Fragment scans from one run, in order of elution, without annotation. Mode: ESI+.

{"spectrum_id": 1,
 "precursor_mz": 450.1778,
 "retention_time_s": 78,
 "peaks": [[95.0590, 6], [112.0887, 44], [138.0650, 6], [138.0931, 3], [177.0540, 48], [178.0572, 5], [270.1160, 3], [274.1374, 3], [288.1330, 100], [288.2202, 6], [289.1337, 18], [450.1839, 10]]}

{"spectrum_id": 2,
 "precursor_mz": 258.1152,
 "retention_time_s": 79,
 "peaks": [[91.0531, 4], [95.0606, 21], [112.0870, 28], [113.0884, 3], [119.0498, 8], [147.0439, 100], [148.0438, 12], [148.0709, 5], [149.0432, 3], [151.0495, 3]]}

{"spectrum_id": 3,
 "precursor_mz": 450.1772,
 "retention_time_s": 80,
 "peaks": [[81.0371, 1], [95.0610, 4], [112.0868, 42], [113.0863, 2], [117.0358, 1], [138.0693, 3], [177.0546, 41], [178.0582, 6], [270.1404, 2], [274.1389, 5], [288.1331, 100], [289.1368, 16], [290.1471, 3], [450.1819, 11]]}

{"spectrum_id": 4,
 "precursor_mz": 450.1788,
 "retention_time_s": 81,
 "peaks": [[85.0324, 1], [95.0597, 6], [112.0866, 51], [113.0881, 2], [138.0676, 5], [145.0326, 1], [177.0547, 43], [178.0586, 3], [270.1213, 4], [274.1378, 5], [288.1334, 100], [289.1385, 16], [290.1393, 1], [450.1851, 13]]}

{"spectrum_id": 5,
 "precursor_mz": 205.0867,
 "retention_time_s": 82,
 "peaks": [[115.0579, 6], [117.0639, 18], [118.0651, 100], [119.0681, 6], [130.0670, 12], [132.0457, 5], [132.0799, 14], [133.0796, 6], [142.0668, 11], [143.0728, 30], [144.0800, 26], [146.0621, 77], [147.0650, 17], [159.0936, 23], [160.0418, 6], [170.0637, 19], [178.0531, 10], [188.0681, 9]]}

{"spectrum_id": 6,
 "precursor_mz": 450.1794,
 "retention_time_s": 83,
 "peaks": [[95.0611, 6], [112.0864, 45], [113.0852, 2], [138.0705, 3], [177.0546, 43], [178.0589, 5], [179.0590, 1], [270.1234, 3], [274.1422, 3], [288.1337, 100], [289.1364, 15], [290.1401, 2], [450.1825, 10]]}

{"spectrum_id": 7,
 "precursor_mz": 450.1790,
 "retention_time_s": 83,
 "peaks": [[95.0592, 6], [112.0876, 39], [113.0884, 3], [117.0307, 1], [138.0678, 4], [145.0268, 2], [177.0546, 51], [178.0585, 6], [270.1229, 4], [274.1420, 3], [288.1345, 100], [289.1362, 15], [290.1376, 2]]}

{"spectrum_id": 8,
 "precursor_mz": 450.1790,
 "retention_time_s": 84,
 "peaks": [[95.0612, 3], [112.0868, 45], [113.0855, 2], [138.0677, 4], [145.0264, 2], [177.0547, 45], [178.0607, 3], [270.1258, 3], [274.1383, 3], [288.1339, 100], [289.1371, 15], [290.1428, 2]]}

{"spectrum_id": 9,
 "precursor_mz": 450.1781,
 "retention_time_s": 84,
 "peaks": [[95.0586, 4], [112.0871, 40], [113.0894, 2], [138.0673, 4], [145.0286, 2], [177.0546, 39], [178.0572, 4], [270.1198, 3], [274.1367, 3], [288.1336, 100], [289.1353, 17], [290.1384, 2], [450.1830, 9]]}

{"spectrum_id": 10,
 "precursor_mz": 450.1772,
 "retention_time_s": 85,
 "peaks": [[95.0611, 3], [112.0878, 39], [113.0901, 2], [138.0674, 5], [145.0292, 1], [177.0540, 40], [178.0594, 4], [270.1244, 2], [274.1446, 3], [288.1335, 100], [289.1389, 12]]}

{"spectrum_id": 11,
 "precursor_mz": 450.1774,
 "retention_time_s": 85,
 "peaks": [[95.0652, 2], [112.0876, 45], [113.0724, 1], [113.0899, 2], [138.0638, 6], [177.0546, 43], [178.0556, 5], [270.1255, 3], [274.1425, 4], [288.1338, 100], [288.2388, 1], [289.1362, 14], [290.1401, 2]]}

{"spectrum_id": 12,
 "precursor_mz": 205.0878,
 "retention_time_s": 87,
 "peaks": [[91.0539, 9], [115.0548, 9], [117.0661, 11], [118.0652, 98], [119.0679, 7], [130.0662, 10], [132.0806, 25], [142.0651, 20], [143.0751, 20], [144.0516, 4], [144.0819, 35], [145.0847, 3], [146.0605, 100], [147.0625, 14], [155.0609, 4], [159.0922, 13], [170.0608, 11], [188.0717, 11]]}

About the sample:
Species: Eremophila humilis
Mass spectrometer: micrOTOF-Q II
Study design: Leaf extracts of 291 species and subspecies of the plant tribe Myoporeae, mainly Eremophila, were profiled by untargeted LC-MS/MS to build a molecular network of chemical diversity. Samples are grouped by phylogenetic clade, leaf traits, pollination, distribution and traditional use. Pooled QC samples are included.
Sample: phylogenetic clade: h10; material: leaf extract; setting: eremean
Data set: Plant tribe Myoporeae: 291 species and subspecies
